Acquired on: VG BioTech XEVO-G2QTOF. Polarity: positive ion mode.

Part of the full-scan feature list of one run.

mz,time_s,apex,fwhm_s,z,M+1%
190.956,481,2.5e2,2,-,-
194.119,481,1.5e2,2,-,-
142.989,481,1.4e2,3,-,-
130.965,481,1.4e2,2,-,-
449.114,481,2.2e2,3,1,21
112.520,481,2.1e2,1,-,-
186.955,481,1.5e2,1,-,-
131.533,481,1.8e2,2,-,-
148.064,481,1.7e2,1,-,-
213.187,481,2.4e2,4,-,-
188.959,481,2.1e2,3,-,-
295.228,481,2.1e2,1,-,-
140.993,481,1.6e2,2,-,-
251.201,481,1.4e2,4,-,-
113.014,482,1.5e2,3,-,-
158.004,482,2.7e2,1,-,-
110.019,482,2.7e2,2,-,-
147.932,482,2.2e2,5,-,-
128.950,482,1.8e2,5,-,-
111.524,482,2.1e2,3,-,-
130.007,482,1.4e2,4,-,-
186.981,483,2.2e2,3,-,-
279.233,483,1.6e2,2,-,-
169.978,483,1.8e2,3,-,-
195.995,483,1.4e2,3,-,-
281.250,483,4.3e2,1,-,-
295.223,483,1.9e2,1,-,-
149.026,483,1.8e2,1,-,-
279.241,483,1.4e2,1,-,-
163.042,484,3.3e2,1,-,-
160.098,484,1.5e2,2,-,-
353.087,484,1.3e2,2,-,-
158.003,484,2.6e2,1,-,-
165.985,484,1.4e2,6,-,-
511.201,484,1.4e2,3,-,-
186.977,484,2.3e2,2,-,-
609.157,484,1.5e2,2,-,-
176.097,485,2.0e2,1,-,-
110.023,485,1.9e2,2,-,-
282.248,485,1.4e2,3,-,-
223.990,485,2.4e2,2,-,-
251.204,485,2.2e2,1,-,-
195.991,485,1.7e2,2,-,-
188.957,485,2.0e2,1,-,-
148.062,485,1.9e2,2,-,-
281.250,486,3.6e2,3,-,-
91.503,486,1.9e2,3,-,-
295.226,486,1.5e2,4,-,-
163.037,486,4.2e2,7,-,-
141.985,486,1.4e2,2,-,-
114.015,486,1.4e2,2,-,-
158.984,486,1.3e2,2,-,-
431.225,486,2.7e2,2,-,-
223.985,486,2.0e2,6,-,-
130.968,486,2.0e2,4,-,-
355.097,486,1.4e2,2,-,-
160.096,486,1.3e2,1,-,-
140.994,486,1.3e2,1,-,-
111.116,487,2.4e2,1,-,-
190.953,487,1.7e2,2,-,-
113.016,487,3.6e2,3,-,-
129.128,487,3.4e2,4,-,-
279.231,487,2.7e2,1,-,-
199.170,487,2.0e2,4,-,-
223.993,487,1.9e2,3,-,-
147.928,487,1.6e2,3,-,-
129.125,487,3.4e2,3,-,-
156.987,487,1.7e2,1,-,-
227.201,487,1.6e2,2,-,-
153.127,487,1.5e2,4,-,-
158.961,487,4.7e2,14,-,-
186.983,488,2.7e2,5,-,-
355.102,488,1.3e2,3,-,-
140.995,488,1.6e2,7,-,-
176.090,488,1.4e2,3,-,-
111.114,488,1.3e2,4,-,-
432.226,488,1.3e2,3,-,-
90.507,489,3.7e2,3,-,-
186.981,489,2.9e2,3,-,-
158.000,489,2.5e2,4,-,-
171.993,489,1.4e2,3,-,-
156.991,490,1.7e2,5,-,-
110.021,490,2.1e2,3,-,-
148.061,490,1.3e2,2,-,-
281.247,491,3.3e2,3,-,-
527.197,491,1.3e2,1,-,-
163.043,491,3.1e2,1,-,-
279.232,491,1.3e2,2,-,-
186.956,491,1.7e2,1,-,-
199.168,492,1.8e2,3,-,-
195.993,492,2.5e2,5,-,-
114.016,492,1.3e2,2,-,-
163.039,492,4.9e2,5,1,11
449.106,492,2.3e2,1,-,-
128.950,492,1.3e2,6,-,-
190.957,492,2.9e2,3,-,-
186.979,492,1.8e2,1,-,-
156.992,492,1.6e2,3,-,-
251.200,492,1.7e2,1,-,-
143.957,492,1.6e2,3,-,-
112.519,493,2.7e2,3,-,-
176.093,493,1.3e2,1,-,-
90.510,494,1.9e2,1,-,-
158.001,494,1.8e2,2,-,-
182.967,494,1.6e2,1,-,-
279.089,494,1.6e2,2,-,-
121.065,494,1.3e2,3,-,-
160.099,494,1.4e2,3,-,-
128.952,495,1.5e2,3,-,-
213.185,495,1.3e2,4,-,-
295.231,495,2.2e2,2,-,-
130.050,495,1.6e2,5,-,-
148.060,495,1.6e2,2,-,-
153.126,495,1.4e2,3,-,-
188.957,496,2.5e2,7,-,-
156.992,496,2.0e2,2,-,-
91.506,496,1.4e2,3,-,-
195.170,496,1.3e2,1,-,-
281.246,496,3.8e2,5,-,-
449.108,496,1.8e2,1,-,-
297.244,496,1.7e2,2,-,-
90.504,497,4.5e2,2,-,-
91.501,497,1.5e2,1,-,-
182.958,497,1.4e2,4,-,-
128.950,497,1.9e2,1,-,-
143.961,497,1.6e2,4,-,-
158.962,497,4.7e2,4,-,-
169.978,497,1.5e2,5,-,-
153.129,498,1.4e2,3,-,-
113.017,498,2.8e2,4,-,-
140.999,500,2.2e2,3,-,-
297.239,500,1.6e2,4,-,-
186.957,500,1.5e2,6,-,-
284.908,500,1.3e2,6,-,-
182.962,500,1.3e2,6,-,-
149.930,500,2.3e2,7,-,-
251.204,500,2.2e2,1,-,-
223.990,500,1.9e2,10,-,-
130.965,500,1.3e2,3,-,-
130.048,501,1.5e2,5,-,-
199.168,501,4.9e2,3,-,-
111.117,501,3.2e2,4,-,-
449.111,501,2.8e2,1,-,-
169.976,501,1.4e2,2,-,-
140.994,501,1.9e2,1,-,-
111.521,501,4.5e2,2,-,-
223.985,501,2.1e2,2,-,-
213.183,501,1.6e2,1,-,-
171.150,502,1.8e2,2,-,-
115.965,502,1.7e2,2,-,-
295.229,502,1.8e2,3,-,-
143.959,502,1.5e2,4,-,-
99.515,502,1.4e2,2,-,-
91.506,502,1.4e2,2,-,-
148.059,502,1.9e2,3,-,-
211.170,502,1.4e2,4,-,-
176.090,503,1.4e2,4,-,-
91.504,503,2.3e2,3,-,-
449.110,503,2.3e2,3,-,-
154.968,503,1.3e2,2,-,-
147.931,503,1.7e2,4,-,-
279.226,503,2.3e2,3,-,-
110.020,503,2.3e2,1,-,-
149.933,503,1.7e2,3,-,-
130.006,503,1.3e2,6,-,-
297.236,504,2.0e2,3,-,-
178.989,504,1.3e2,3,-,-
195.995,504,2.0e2,2,-,-
353.086,504,1.4e2,2,-,-
112.519,504,2.3e2,4,-,-
169.973,505,1.6e2,3,-,-
281.251,505,2.8e2,3,-,-
188.960,505,3.7e2,1,-,-
149.930,505,1.8e2,3,-,-
335.197,506,1.7e2,5,-,-
130.050,506,1.7e2,1,-,-
279.232,506,4.4e2,7,-,-
130.969,506,1.6e2,2,-,-
99.512,506,1.3e2,2,-,-
140.993,506,1.7e2,2,-,-
128.950,506,1.3e2,9,-,-
281.246,507,3.9e2,4,1,23
195.994,507,1.6e2,2,-,-
251.202,507,1.6e2,1,-,-
171.153,507,1.5e2,2,-,-
253.219,507,1.5e2,2,-,-
297.245,507,2.6e2,4,-,-
223.987,508,2.2e2,4,-,-
114.016,508,1.3e2,4,-,-
199.170,508,1.5e2,2,-,-
449.105,508,1.5e2,1,-,-
171.147,508,1.4e2,4,-,-
158.002,508,1.9e2,5,-,-
165.980,508,1.4e2,1,-,-
91.501,508,2.2e2,3,-,-
213.186,508,1.6e2,5,-,-
182.986,510,1.5e2,2,-,-
335.199,510,1.5e2,3,-,-
196.000,510,1.3e2,3,-,-
149.930,511,2.0e2,5,-,-
195.992,511,1.7e2,5,-,-
91.504,511,2.9e2,4,-,-
188.957,511,2.4e2,4,-,-
297.234,511,2.2e2,2,-,-
153.126,511,1.8e2,5,-,-
195.175,511,1.4e2,2,-,-
130.965,511,1.3e2,4,-,-
148.061,511,1.9e2,2,-,-
186.958,512,1.7e2,2,-,-
182.962,512,1.3e2,2,-,-
251.198,512,3.1e2,2,-,-
156.992,512,2.4e2,6,-,-
112.522,512,1.7e2,1,-,-
223.986,512,2.8e2,5,-,-
188.955,512,2.2e2,3,-,-
112.518,513,3.2e2,5,-,-
158.957,513,3.0e2,1,-,-
281.245,513,3.9e2,5,-,-
131.533,513,2.5e2,6,-,-
449.105,513,2.4e2,1,-,-
147.931,513,1.9e2,6,-,-
141.983,513,2.5e2,7,-,-
251.140,513,1.7e2,2,-,-
355.096,514,1.5e2,2,-,-
113.017,514,3.6e2,3,-,-
153.130,514,1.7e2,2,-,-
176.092,514,1.7e2,8,-,-
213.185,514,1.5e2,3,-,-
186.958,514,1.5e2,2,-,-
182.959,514,1.3e2,3,-,-
165.983,514,1.5e2,1,-,-
158.961,515,3.9e2,1,-,-
169.979,515,1.8e2,1,-,-
199.169,515,1.3e2,2,-,-
449.117,515,1.6e2,2,-,-
281.249,515,3.3e2,2,1,27
171.148,515,1.5e2,8,-,-
335.198,515,1.4e2,4,-,-
297.236,515,2.1e2,1,-,-
213.182,515,1.4e2,2,-,-
169.975,516,1.7e2,3,-,-
190.959,516,2.2e2,4,-,-
128.950,516,1.7e2,2,-,-
140.991,516,1.8e2,2,-,-
449.104,516,2.1e2,3,-,-
156.990,517,2.0e2,3,-,-
143.957,517,1.3e2,2,-,-
158.960,517,3.0e2,8,-,-
158.001,517,2.0e2,7,-,-
91.506,517,2.0e2,3,-,-
115.962,517,1.3e2,1,-,-
153.131,517,1.3e2,3,-,-
223.990,517,1.6e2,2,-,-
188.957,518,3.7e2,2,-,-
186.954,518,1.5e2,9,-,-
182.963,518,2.2e2,7,-,-
140.996,518,1.8e2,3,-,-
149.928,518,1.6e2,1,-,-
329.246,518,1.6e2,1,-,-
148.061,518,1.5e2,5,-,-
156.986,518,2.4e2,3,-,-
130.050,518,2.2e2,5,-,-
353.084,518,1.3e2,1,-,-
527.186,518,1.2e2,3,-,-
178.988,519,1.6e2,2,-,-
99.513,519,1.3e2,3,-,-
199.166,519,1.3e2,6,-,-
223.987,519,1.5e2,4,-,-
467.249,519,1.4e2,3,-,-
171.150,519,1.4e2,5,-,-
253.214,519,1.3e2,5,-,-
182.959,519,1.6e2,3,-,-
449.121,519,1.4e2,3,-,-
256.913,519,1.4e2,2,-,-
297.249,521,2.0e2,3,-,-
149.930,521,1.9e2,2,-,-
110.020,521,2.4e2,4,-,-
141.000,521,1.4e2,4,-,-
147.930,521,3.2e2,3,-,-
186.980,521,4.1e2,6,-,-
91.503,521,2.6e2,3,-,-
102.128,521,2.0e2,3,-,-
109.520,521,1.4e2,3,-,-
251.198,522,1.9e2,3,-,-
156.992,522,2.0e2,4,-,-
176.089,522,1.6e2,4,-,-
449.113,522,1.4e2,1,-,-
114.018,522,1.3e2,2,-,-
188.956,523,2.0e2,7,-,-
91.500,523,1.4e2,2,-,-
130.050,523,1.4e2,5,-,-
297.243,523,2.2e2,3,-,-
223.985,523,2.0e2,3,-,-
147.934,523,2.0e2,3,-,-
153.126,523,1.3e2,7,-,-
227.199,524,1.7e2,6,-,-
251.138,524,1.3e2,4,-,-
148.058,524,1.7e2,1,-,-
354.091,524,1.6e2,1,-,-
158.986,524,1.3e2,4,-,-
149.929,524,2.0e2,2,-,-
94.044,524,1.4e2,3,-,-
186.983,525,3.1e2,2,-,-
279.227,525,3.0e2,6,-,-
158.003,525,2.0e2,3,-,-
190.963,525,1.7e2,4,-,-
160.095,525,1.5e2,3,-,-
143.955,525,1.3e2,1,-,-
449.108,526,1.7e2,2,-,-
90.509,526,3.3e2,2,-,-
90.501,526,2.4e2,2,-,-
449.103,526,2.4e2,5,-,-
190.952,526,1.9e2,1,-,-
112.519,526,2.8e2,1,-,-
112.524,526,1.3e2,2,-,-
186.980,526,3.1e2,2,-,-
281.249,526,2.2e2,3,-,-
523.277,526,2.2e2,2,-,-
284.910,526,1.5e2,2,-,-
223.988,527,2.5e2,2,-,-
171.148,527,1.7e2,4,-,-
131.534,527,2.7e2,4,-,-
195.992,527,1.7e2,4,-,-
114.014,527,1.3e2,1,-,-
113.016,527,4.1e2,4,-,-
158.962,527,3.3e2,2,-,-
91.505,527,2.1e2,2,-,-
176.094,527,1.5e2,2,-,-
101.071,528,1.3e2,5,-,-
149.928,528,2.2e2,3,-,-
131.530,528,1.6e2,1,-,-
182.961,528,1.4e2,7,-,-
449.113,529,2.4e2,1,-,-
269.208,529,1.6e2,3,-,-
158.959,529,3.7e2,3,-,-
281.247,529,3.7e2,4,-,-
176.090,529,1.6e2,4,-,-
140.995,530,2.3e2,4,-,-
188.958,531,2.5e2,4,-,-
297.244,531,3.1e2,3,-,-
148.058,531,1.3e2,2,-,-
381.082,532,1.3e2,3,-,-
153.126,532,1.3e2,6,-,-
188.954,532,1.9e2,2,-,-
128.949,532,1.4e2,5,-,-
165.986,532,1.2e2,5,-,-
279.234,532,3.2e2,7,-,-
91.504,532,2.7e2,3,-,-
147.931,532,2.3e2,1,-,-
148.063,532,1.3e2,1,-,-
284.913,533,2.1e2,1,-,-
280.234,533,1.2e2,1,-,-
255.228,533,1.2e2,4,-,-
186.981,533,3.2e2,5,-,-
355.104,533,1.7e2,6,-,-
171.148,533,1.5e2,1,-,-
149.931,533,2.0e2,5,-,-
156.987,533,1.8e2,2,-,-
132.531,533,1.3e2,3,-,-
156.990,533,2.6e2,7,-,-
131.536,533,2.0e2,1,-,-
99.513,533,1.2e2,1,-,-
335.206,533,1.4e2,2,-,-
335.196,534,1.6e2,2,-,-
112.519,534,2.6e2,2,-,-
90.507,534,4.8e2,2,-,-
163.040,534,4.7e2,8,-,-
284.909,534,1.5e2,4,-,-
449.110,535,2.3e2,2,-,-
158.003,535,2.0e2,2,-,-
186.984,535,2.7e2,2,-,-
165.982,535,1.6e2,3,-,-
190.958,535,1.6e2,3,-,-
113.017,536,2.7e2,3,-,-
279.226,536,2.7e2,3,-,-
149.933,536,2.7e2,1,-,-
130.008,536,1.7e2,2,-,-
131.536,536,2.2e2,3,-,-
190.955,536,1.8e2,2,-,-
147.932,536,1.7e2,2,-,-
176.094,536,1.9e2,2,-,-
148.059,536,1.6e2,4,-,-
91.500,536,1.3e2,3,-,-
149.927,536,1.3e2,3,-,-
143.960,537,1.5e2,1,-,-
223.989,537,2.4e2,5,-,-
195.993,537,2.4e2,3,-,-
182.960,537,2.4e2,1,-,-
132.530,537,1.6e2,1,-,-
140.995,538,2.6e2,2,-,-
110.019,538,1.7e2,3,-,-
160.096,538,2.1e2,2,-,-
188.962,538,2.0e2,1,-,-
281.250,538,2.9e2,6,-,-
223.985,538,1.8e2,4,-,-
284.912,538,1.4e2,1,-,-
147.931,538,2.6e2,1,-,-
279.229,538,2.4e2,2,-,-
131.533,538,2.4e2,5,-,-
297.242,538,2.1e2,5,-,-
